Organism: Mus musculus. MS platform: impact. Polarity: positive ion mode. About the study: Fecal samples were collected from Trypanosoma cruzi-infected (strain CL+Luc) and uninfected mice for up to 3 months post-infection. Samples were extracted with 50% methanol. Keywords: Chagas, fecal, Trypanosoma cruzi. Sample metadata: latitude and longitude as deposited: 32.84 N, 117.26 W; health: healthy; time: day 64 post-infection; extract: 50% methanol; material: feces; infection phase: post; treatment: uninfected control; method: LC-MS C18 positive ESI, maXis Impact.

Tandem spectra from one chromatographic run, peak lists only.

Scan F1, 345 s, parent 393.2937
质荷比          相对强度 %
=========================
377.265      25
376.262      100
302.190      10
293.190      6
292.204      9
209.132      4

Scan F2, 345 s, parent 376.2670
质荷比          相对强度 %
=========================
376.262      100
358.251      3
357.280      1
303.192      4
302.188      24
294.193      2
293.190      13
292.205      24
276.181      2
275.179      7
274.194      1
253.091      1
219.116      2
218.132      5
210.135      2
209.132      13
208.149      3
126.060      2
125.075      2

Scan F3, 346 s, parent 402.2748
质荷比          相对强度 %
=========================
400.249      49
399.247      100
385.244      8
337.251      5
276.209      7
275.203      25
239.187      7
211.155      5
175.150      6
173.136      5
163.118      8
161.136      12
159.119      20
157.105      8
149.135      10
149.100      9
147.120      18
145.106      12
135.121      9
135.086      5
133.105      23
131.089      8
121.106      14
119.090      11
109.106      10
95.091       11
93.073       8
81.074       10

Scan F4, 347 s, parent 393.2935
质荷比          相对强度 %
=========================
377.265      24
376.262      100
302.189      12
293.190      7
292.205      11
209.132      5

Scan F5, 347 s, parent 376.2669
质荷比          相对强度 %
=========================
376.262      100
358.283      2
358.251      3
357.281      5
303.192      5
302.189      29
294.192      3
293.190      14
292.205      29
276.180      2
275.178      10
261.188      1
219.118      2
218.132      8
210.132      2
209.132      18
208.149      4
201.166      2
161.137      2
149.136      1
147.121      2
135.121      2
133.105      2
126.060      2
125.076      2
121.106      2
107.090      2
95.089       2

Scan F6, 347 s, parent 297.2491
质荷比          相对强度 %
=========================
279.235      33
261.224      36
173.137      17
161.135      25
159.121      27
151.116      20
149.137      36
147.121      37
145.107      19
139.114      17
137.136      22
135.121      56
135.086      17
133.104      38
131.091      21
123.121      27
121.105      53
119.088      23
109.106      70
107.089      64
105.074      37
97.106       20
97.068       18
95.091       100
93.075       66
81.075       94
79.059       42
67.060       30

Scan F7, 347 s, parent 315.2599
质荷比          相对强度 %
=========================
299.239      18
279.234      33
261.225      34
175.152      16
173.136      19
161.137      33
159.120      32
155.110      21
149.137      23
147.121      39
145.105      27
139.116      14
135.121      48
133.105      46
131.089      28
123.122      31
121.105      56
119.090      30
109.106      81
107.090      46
105.074      27
97.107       16
95.090       100
93.074       42
91.059       17
81.075       82
79.059       25
67.060       16

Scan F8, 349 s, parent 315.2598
质荷比          相对强度 %
=========================
299.243      31
281.229      22
261.226      17
187.152      22
173.136      30
163.152      16
161.136      30
159.121      48
151.116      19
149.137      29
147.120      50
145.104      42
135.121      51
133.105      45
131.090      23
123.121      24
121.105      52
119.090      31
109.106      67
107.090      45
105.075      34
97.107       18
95.091       100
93.075       33
91.060       20
83.090       26
81.075       52
79.060       18

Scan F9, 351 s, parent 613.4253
质荷比          相对强度 %
=========================
611.380      4
611.333      3
610.422      4
480.280      5
463.279      6
462.268      16
337.257      5
318.200      3
225.133      3
208.064      4
194.124      7
189.116      6
180.108      4
175.136      10
159.122      3
133.093      3
132.077      9
131.074      100
117.095      11
104.085      3
103.080      24
85.071       6

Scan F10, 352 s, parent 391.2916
质荷比          相对强度 %
=========================
376.262      15
373.276      8
356.269      13
355.266      51
338.259      7
337.255      22
319.245      10
310.263      25
309.260      100
245.156      8
227.183      10
215.182      21
213.167      17
201.167      17
199.152      26
187.152      8
185.136      8
161.136      12
159.121      14
149.136      23
147.120      16
146.109      7
145.105      56
133.105      11
121.106      8
119.090      9
109.105      8
107.090      10

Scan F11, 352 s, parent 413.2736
质荷比          相对强度 %
=========================
413.268      100
411.329      5
397.314      5
395.299      3
357.278      9
255.213      5
253.197      6
252.188      3
215.182      3
213.166      6
201.168      4
197.137      4
175.115      4
161.135      6
159.121      8
157.104      5
149.137      5
147.121      7
145.103      7
135.120      7
133.105      6
121.106      7
119.092      4
109.106      3
107.089      5
105.076      5
95.090       7
93.076       4

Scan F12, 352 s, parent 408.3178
质荷比          相对强度 %
=========================
374.280      6
373.276      27
356.269      20
355.266      79
338.260      8
337.255      24
319.246      7
310.263      21
309.261      100
261.188      5
245.155      10
227.184      8
227.147      5
215.183      16
213.167      9
201.167      13
199.152      11
185.136      6
163.152      6
161.137      7
159.121      8
149.136      14
147.121      10
146.108      6
145.105      29
119.089      7
109.106      6
107.090      5

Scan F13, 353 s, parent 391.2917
质荷比          相对强度 %
=========================
376.262      25
356.270      15
355.266      57
337.255      25
319.246      10
310.264      26
309.260      100
245.158      9
227.183      15
215.182      20
213.167      23
201.167      24
199.151      27
187.152      10
185.136      9
161.136      14
159.121      17
149.136      27
147.120      20
146.109      10
145.105      65
133.105      14
121.106      11
119.090      12
109.106      10
107.090      13
105.074      9
95.090       11

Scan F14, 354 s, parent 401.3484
质荷比          相对强度 %
=========================
384.336      30
383.333      100
365.323      42
297.260      19
255.214      19
243.215      17
215.182      40
203.184      37
201.168      44
189.168      30
187.152      26
175.151      37
173.136      20
163.152      27
161.136      56
159.121      31
149.136      45
147.121      62
145.105      21
135.120      49
133.106      45
123.121      17
121.105      34
119.089      28
109.105      35
107.090      30
105.075      19
95.090       20

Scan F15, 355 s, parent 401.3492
质荷比          相对强度 %
=========================
384.336      25
383.333      100
365.322      45
297.260      24
255.215      19
229.198      21
215.183      42
203.183      39
201.167      48
189.168      36
187.152      34
175.152      39
173.136      22
163.152      31
161.136      71
159.120      27
149.137      50
147.121      65
145.106      21
135.121      63
133.105      46
127.116      38
123.121      23
121.105      40
119.090      28
109.105      42
107.090      41
95.090       35

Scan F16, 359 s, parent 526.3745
质荷比          相对强度 %
=========================
385.348      9
368.342      15
367.339      52
283.246      14
257.229      6
255.214      13
243.213      4
241.200      4
229.198      4
215.183      7
203.183      8
201.168      6
189.168      7
175.152      12
173.136      6
163.152      9
161.137      22
159.121      11
149.136      16
147.121      19
142.030      100
135.120      15
133.105      5
123.121      5
121.105      9
109.106      9
107.090      4
95.090       6

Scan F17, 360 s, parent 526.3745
质荷比          相对强度 %
=========================
385.349      9
368.342      17
367.338      40
285.260      5
284.247      5
283.245      14
257.230      8
255.213      14
243.214      6
215.184      9
203.182      9
201.167      8
189.168      5
177.166      5
175.151      11
173.136      6
163.153      6
161.137      19
159.121      11
149.136      12
147.121      19
142.030      100
135.121      14
133.104      5
121.106      7
109.105      11
107.090      6
95.090       6

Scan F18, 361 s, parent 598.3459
质荷比          相对强度 %
=========================
537.262      4
462.267      9
356.268      17
355.265      59
337.253      10
311.143      5
297.124      3
247.173      4
245.153      3
227.146      4
213.169      3
209.067      12
208.064      87
199.151      4
192.069      8
191.056      7
190.053      52
174.058      4
163.118      4
163.061      12
162.116      46
162.059      100
161.136      3
146.064      16

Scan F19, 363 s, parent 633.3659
质荷比          相对强度 %
=========================
633.358      100
563.376      3
504.315      3
472.347      2
456.314      4
412.258      2
411.255      6
274.114      5
243.150      2
183.068      3
175.138      2
164.041      3
159.122      2
148.101      3
145.105      3
144.106      9
133.104      2
131.090      4
130.090      12
130.055      2
122.032      4
121.106      2
119.089      2
117.074      2
105.075      2
95.091       2
93.075       2
85.034       10

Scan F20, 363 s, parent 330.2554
质荷比          相对强度 %
=========================
269.275      7
268.266      20
266.039      9
217.196      10
193.199      14
191.109      17
161.136      9
151.079      100
149.137      9
147.121      19
139.115      13
137.100      8
135.121      16
133.105      14
131.088      9
123.122      16
123.084      7
121.104      13
119.091      10
109.106      29
107.089      9
105.073      13
97.069       6
95.090       43
93.076       18
91.060       13
81.075       23
67.061       8

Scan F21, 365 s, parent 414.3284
质荷比          相对强度 %
=========================
414.324      100
399.333      9
395.300      15
215.183      19
211.210      23
201.168      14
193.200      19
189.168      15
175.153      13
173.136      10
161.137      29
159.121      19
149.137      13
147.120      25
145.105      13
137.136      15
135.121      15
133.105      12
131.091      9
123.122      22
121.105      22
119.091      41
111.122      12
109.106      43
107.089      14
105.075      10
95.090       53
81.076       17

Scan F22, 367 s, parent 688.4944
质荷比          相对强度 %
=========================
621.419      5
305.198      4
247.157      5
189.116      13
175.136      7
132.078      8
131.074      100
117.095      9
103.080      14

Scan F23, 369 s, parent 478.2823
质荷比          相对强度 %
=========================
449.260      23
431.250      16
319.188      8
299.180      8
272.188      19
271.184      100
206.102      15
203.143      9
201.168      10
191.108      13
189.130      26
175.116      15
173.136      14
172.119      10
159.121      12
158.100      53
151.080      29
150.104      7
149.100      74
147.121      15
145.105      14
135.119      16
133.105      13
124.117      24
121.105      16
109.105      13
107.089      11
95.088       8

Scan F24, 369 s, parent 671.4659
质荷比          相对强度 %
=========================
669.403      4
548.233      3
547.225      5
529.212      4
500.374      5
390.233      6
361.235      3
359.224      4
358.286      4
357.278      26
277.221      7
226.111      5
204.091      4
189.117      7
180.105      4
175.138      8
149.087      3
147.120      4
132.077      8
131.074      100
117.092      7
109.107      5
103.080      17

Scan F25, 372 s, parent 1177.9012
质荷比          相对强度 %
=========================
786.597      7
785.593      12
376.295      5
375.292      18
359.288      3
358.285      26
357.281      100
339.271      5

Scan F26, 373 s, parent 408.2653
质荷比          相对强度 %
=========================
358.283      10
357.281      59
356.271      9
355.265      37
338.257      11
337.254      25
289.217      10
261.187      8
244.216      14
243.214      97
238.256      14
229.161      10
215.182      9
203.146      12
201.166      9
190.134      11
189.131      100
175.153      9
175.114      14
161.136      30
159.121      13
149.137      14
149.100      99
147.121      17
135.121      22
133.106      17
121.106      15
95.090       10

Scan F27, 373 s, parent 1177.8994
质荷比          相对强度 %
=========================
786.600      6
785.594      11
376.295      4
375.291      18
359.288      3
358.285      24
357.281      100
339.270      4

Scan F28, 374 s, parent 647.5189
质荷比          相对强度 %
=========================
449.259      4
357.280      12
298.251      7
297.247      34
280.238      24
279.235      100
262.225      5
261.225      24
243.215      3
209.158      4
195.143      4
187.150      3
179.146      6
175.153      4
173.136      3
149.136      3
147.120      3
145.103      4
123.121      6
121.105      5
109.105      10
107.090      3
95.090       4

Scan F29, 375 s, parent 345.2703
质荷比          相对强度 %
=========================
309.251      9
291.235      9
278.223      12
277.218      100
259.209      29
241.197      10
177.133      9
165.131      16
163.115      11
161.136      9
159.121      19
151.115      18
149.138      29
147.120      21
145.106      13
137.100      8
135.121      59
133.106      22
131.091      10
121.105      67
111.085      11
109.107      20
107.089      25
95.089       18
93.075       21
83.090       10
81.074       19
79.059       10

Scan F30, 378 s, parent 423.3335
质荷比          相对强度 %
=========================
389.305      5
371.297      4
203.147      9
201.130      3
189.132      10
150.103      12
149.137      5
149.100      100
149.069      4
147.120      4
145.104      6
137.063      13
123.049      11
121.106      7
109.105      3
107.091      5
105.074      4
